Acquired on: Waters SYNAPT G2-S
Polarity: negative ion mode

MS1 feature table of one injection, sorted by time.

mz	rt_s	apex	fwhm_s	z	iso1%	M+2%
387.200	473	6.1e2	20	-	-	-
417.224	473	3.6e2	24	-	-	-
495.330	473	2.9e2	23	-	-	-
533.195	477	9.0e2	25	-	-	-
497.309	477	3.7e2	45	-	-	-
473.308	477	3.6e2	23	-	-	-
176.895	477	2.6e2	53	-	-	-
520.905	477	2.5e2	76	-	-	-
507.290	477	2.1e2	23	-	-	-
235.170	481	1.7e3	20	-	-	-
327.180	481	1.1e3	60	-	-	-
480.278	481	6.4e2	23	-	-	-
485.309	481	5.1e2	43	-	-	-
425.287	481	3.5e2	40	-	-	-
231.932	481	1.6e2	56	-	-	-
251.129	485	2.4e3	28	-	-	-
600.227	485	5.5e2	40	-	-	-
241.181	485	3.8e2	28	-	-	-
196.921	485	2.2e2	61	-	-	-
479.227	490	1.2e3	28	-	-	-
313.238	490	1.0e3	23	-	-	-
393.172	490	7.8e2	23	-	-	-
399.238	490	4.3e2	15	-	-	-
323.189	493	6.1e2	16	-	-	-
411.238	493	6.0e2	25	-	-	-
307.196	493	6.0e2	25	-	-	-
462.262	493	3.8e2	20	-	-	-
157.931	493	1.7e2	31	-	-	-
361.166	496	3.4e2	16	-	-	-
285.208	496	2.5e2	15	-	-	-
333.135	496	2.2e2	31	-	-	-
330.898	496	1.2e2	23	-	-	-
265.147	501	2.4e3	117	-	-	-
146.924	501	2.5e2	76	-	-	-
194.924	501	2.4e2	49	-	-	-
112.052	501	2.1e2	48	-	-	-
315.253	505	1.8e3	16	-	-	-
343.249	505	1.6e3	13	-	-	-
280.620	505	4.5e2	31	-	-	-
321.211	505	2.4e2	31	-	-	-
